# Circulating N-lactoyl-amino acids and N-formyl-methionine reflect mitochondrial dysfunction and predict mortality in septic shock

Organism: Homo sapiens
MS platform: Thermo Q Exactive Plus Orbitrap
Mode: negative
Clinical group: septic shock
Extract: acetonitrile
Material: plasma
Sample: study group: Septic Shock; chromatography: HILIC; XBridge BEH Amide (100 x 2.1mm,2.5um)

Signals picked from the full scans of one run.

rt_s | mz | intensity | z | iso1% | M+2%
411 | 83.025 | 6.8e5 | 1 | 7 | -
411 | 335.048 | 3.3e5 | 1 | 12 | -
411 | 91.030 | 1.9e5 | - | - | -
411 | 213.002 | 1.6e5 | - | - | -
411 | 111.005 | 6.2e4 | - | - | -
413 | 449.153 | 2.9e5 | - | - | -
413 | 351.022 | 6.6e4 | - | - | -
413 | 401.069 | 5.3e4 | - | - | -
413 | 407.090 | 4.8e4 | - | - | -
413 | 261.073 | 4.7e4 | - | - | -
414 | 147.030 | 9.2e5 | - | - | -
414 | 357.029 | 1.5e5 | - | - | -
414 | 392.131 | 5.6e4 | - | - | -
414 | 191.001 | 4.7e4 | - | - | -
415 | 85.030 | 4.9e5 | - | - | -
415 | 318.094 | 1.5e5 | - | - | -
415 | 448.989 | 1.1e5 | - | - | -
415 | 470.971 | 4.7e4 | - | - | -
416 | 190.933 | 2.5e5 | - | - | -
416 | 118.942 | 8.1e4 | - | - | -
417 | 91.030 | 2.0e5 | - | - | -
417 | 411.043 | 1.3e5 | - | - | -
417 | 247.057 | 9.3e4 | - | - | -
417 | 134.018 | 8.6e4 | - | - | -
417 | 455.007 | 8.2e4 | - | - | -
417 | 373.003 | 7.3e4 | - | - | -
417 | 200.945 | 6.7e4 | - | - | -
417 | 439.033 | 4.9e4 | - | - | -
417 | 141.011 | 4.7e4 | - | - | -
419 | 296.038 | 7.2e4 | - | - | -
419 | 295.005 | 7.0e4 | - | - | -
419 | 310.979 | 5.6e4 | - | - | -
420 | 99.007 | 8.2e5 | - | - | -
420 | 85.030 | 3.9e5 | - | - | -
420 | 253.032 | 1.1e5 | - | - | -
420 | 304.079 | 4.9e4 | - | - | -
421 | 73.030 | 5.0e5 | - | - | -
421 | 116.072 | 7.9e4 | - | - | -
421 | 102.064 | 5.7e4 | - | - | -
421 | 267.108 | 5.1e4 | - | - | -
421 | 185.077 | 4.6e4 | - | - | -
422 | 245.126 | 3.6e5 | 1 | 11 | -
422 | 126.017 | 7.4e4 | - | - | -
422 | 217.120 | 6.1e4 | - | - | -
422 | 344.005 | 4.9e4 | - | - | -
424 | 71.014 | 1.0e5 | - | - | -
424 | 380.958 | 5.8e4 | - | - | -
424 | 307.151 | 4.7e4 | - | - | -
425 | 136.033 | 8.3e5 | - | - | -
425 | 260.999 | 4.3e5 | 1 | 5 | 10
425 | 120.012 | 3.6e5 | - | - | -
425 | 97.041 | 2.7e5 | - | - | -
425 | 151.984 | 9.7e4 | - | - | -
425 | 300.991 | 9.0e4 | - | - | -
425 | 343.002 | 7.4e4 | - | - | -
425 | 276.973 | 6.4e4 | - | - | -
425 | 336.994 | 5.2e4 | - | - | -
425 | 240.015 | 4.6e4 | - | - | -
426 | 320.062 | 1.3e5 | - | - | -
426 | 358.976 | 9.4e4 | - | - | -
426 | 122.976 | 5.4e4 | - | - | -
426 | 302.052 | 5.3e4 | - | - | -
427 | 191.106 | 1.7e5 | - | - | -
427 | 190.930 | 1.5e5 | - | - | -
427 | 119.976 | 1.2e5 | - | - | -
429 | 129.019 | 4.7e5 | - | - | -
431 | 722.708 | 2.4e5 | 2 | 74 | -
431 | 221.060 | 1.1e5 | - | - | -
431 | 114.980 | 6.1e4 | - | - | -
434 | 203.104 | 1.3e5 | - | - | -
435 | 368.059 | 6.9e4 | - | - | -
435 | 254.125 | 5.9e4 | - | - | -
435 | 700.713 | 4.8e4 | 2 | 98 | -
436 | 230.080 | 8.3e4 | - | - | -
437 | 82.954 | 5.5e4 | - | - | -
437 | 433.026 | 5.2e4 | - | - | -
444 | 288.132 | 9.2e4 | - | - | -
445 | 100.986 | 2.1e5 | - | - | -
445 | 91.030 | 1.8e5 | - | - | -
446 | 286.974 | 4.6e4 | - | - | -
447 | 260.125 | 1.2e5 | - | - | -
447 | 328.985 | 6.6e4 | - | - | -
447 | 220.945 | 6.5e4 | - | - | -
447 | 274.141 | 5.3e4 | - | - | -
449 | 78.959 | 9.3e5 | - | - | -
449 | 155.002 | 7.6e5 | - | - | -
449 | 118.952 | 7.2e4 | - | - | -
450 | 230.013 | 4.7e4 | - | - | -
454 | 201.136 | 2.9e5 | 1 | 9 | -
456 | 246.981 | 1.6e5 | - | - | -
456 | 204.971 | 9.3e4 | - | - | -
456 | 142.996 | 4.9e4 | - | - | -
458 | 665.215 | 7.9e4 | - | - | -
458 | 262.955 | 7.4e4 | - | - | -
463 | 91.030 | 1.6e5 | - | - | -
464 | 263.013 | 8.7e4 | - | - | -
465 | 181.010 | 3.8e5 | - | - | -
465 | 282.958 | 2.6e5 | 1 | 6 | -
465 | 364.961 | 1.1e5 | - | - | -
465 | 380.935 | 7.7e4 | - | - | -
465 | 200.955 | 7.6e4 | - | - | -
465 | 320.914 | 4.8e4 | - | - | -
467 | 345.015 | 4.7e4 | - | - | -
468 | 260.976 | 2.5e5 | - | - | -
469 | 314.906 | 6.0e4 | - | - | -
469 | 116.973 | 5.4e4 | - | - | -
471 | 298.932 | 1.9e5 | - | - | -
474 | 336.888 | 5.5e4 | - | - | -
476 | 178.973 | 6.1e5 | - | - | -
476 | 307.152 | 5.0e4 | - | - | -
477 | 155.002 | 7.8e5 | - | - | -
478 | 191.109 | 5.9e4 | - | - | -
480 | 187.120 | 5.2e4 | - | - | -
482 | 375.067 | 8.1e4 | - | - | -
482 | 213.086 | 7.4e4 | - | - | -
482 | 413.023 | 4.6e4 | - | - | -
483 | 255.108 | 4.9e5 | 1 | 9 | -
483 | 337.111 | 9.3e4 | - | - | -
483 | 277.090 | 9.1e4 | - | - | -
483 | 391.041 | 5.8e4 | - | - | -
485 | 293.064 | 2.4e5 | 1 | 7 | -
485 | 195.086 | 1.5e5 | - | - | -
485 | 156.078 | 5.4e4 | - | - | -
486 | 271.082 | 1.7e5 | - | - | -
486 | 193.035 | 1.5e5 | - | - | -
486 | 369.198 | 8.5e4 | - | - | -
486 | 149.046 | 7.7e4 | - | - | -
487 | 133.014 | 1.0e6 | - | - | -
487 | 135.030 | 8.9e5 | - | - | -
487 | 155.002 | 8.0e5 | - | - | -
487 | 85.005 | 3.5e5 | - | - | -
487 | 182.032 | 2.4e5 | - | - | -
487 | 163.025 | 8.9e4 | - | - | -
487 | 216.135 | 8.1e4 | - | - | -
487 | 103.004 | 7.7e4 | - | - | -
487 | 174.102 | 6.0e4 | - | - | -
487 | 126.020 | 6.0e4 | - | - | -
488 | 195.051 | 7.7e5 | 1 | 6 | -
488 | 136.033 | 5.3e5 | - | - | -
488 | 181.072 | 2.0e5 | - | - | -
488 | 91.030 | 1.7e5 | - | - | -
488 | 341.192 | 1.1e5 | - | - | -
488 | 305.048 | 9.0e4 | - | - | -
488 | 107.046 | 6.2e4 | - | - | -
488 | 327.177 | 5.8e4 | - | - | -
488 | 174.041 | 5.7e4 | - | - | -
488 | 299.170 | 5.5e4 | - | - | -
488 | 331.100 | 5.0e4 | - | - | -
488 | 146.966 | 4.6e4 | - | - | -
490 | 146.102 | 9.6e5 | 1 | 3 | -
490 | 159.114 | 6.0e5 | 1 | 9 | -
490 | 154.062 | 5.0e5 | 1 | 10 | -
490 | 293.176 | 1.4e5 | 1 | 20 | -
490 | 313.090 | 9.2e4 | - | - | -
490 | 131.046 | 6.7e4 | - | - | -
490 | 230.076 | 5.4e4 | - | - | -
490 | 118.051 | 5.2e4 | - | - | -
490 | 331.182 | 5.0e4 | - | - | -
491 | 319.064 | 6.0e5 | 1 | 12 | 7
491 | 265.057 | 2.9e5 | 1 | 7 | -
491 | 97.041 | 2.8e5 | - | - | -
491 | 313.186 | 1.8e5 | 1 | 15 | -
491 | 185.091 | 1.7e5 | - | - | -
491 | 155.046 | 1.5e5 | - | - | -
491 | 189.125 | 1.0e5 | - | - | -
491 | 267.094 | 6.9e4 | - | - | -
491 | 325.162 | 6.2e4 | - | - | -
491 | 385.017 | 5.6e4 | - | - | -
491 | 203.068 | 5.1e4 | - | - | -
491 | 240.001 | 4.9e4 | - | - | -
492 | 227.102 | 2.4e5 | - | - | -
492 | 347.060 | 9.5e4 | - | - | -
492 | 247.166 | 8.9e4 | - | - | -
496 | 167.021 | 2.2e5 | - | - | -
497 | 155.002 | 8.1e5 | - | - | -
497 | 119.035 | 3.1e5 | - | - | -
502 | 155.002 | 8.2e5 | - | - | -
502 | 198.918 | 6.3e4 | - | - | -
505 | 194.947 | 1.4e5 | - | - | -
510 | 176.936 | 7.6e4 | - | - | -
511 | 91.030 | 1.7e5 | - | - | -
512 | 190.931 | 7.1e4 | - | - | -
513 | 173.130 | 2.2e5 | 1 | 8 | -
513 | 216.929 | 1.9e5 | - | - | -
515 | 191.012 | 1.3e5 | - | - | -
517 | 298.932 | 1.3e5 | - | - | -
522 | 136.033 | 3.4e5 | - | - | -
522 | 191.032 | 6.5e4 | - | - | -
525 | 101.025 | 3.5e5 | - | - | -
526 | 190.933 | 9.1e4 | - | - | -
528 | 191.011 | 1.5e5 | - | - | -
529 | 323.146 | 4.9e4 | - | - | -
533 | 97.041 | 2.7e5 | - | - | -
533 | 191.029 | 1.4e5 | - | - | -
533 | 463.954 | 1.3e5 | 1 | 15 | -
533 | 190.931 | 8.3e4 | - | - | -
533 | 293.998 | 5.8e4 | - | - | -
534 | 155.002 | 8.7e5 | - | - | -
534 | 346.000 | 1.9e5 | - | - | -
535 | 83.025 | 5.2e5 | - | - | -
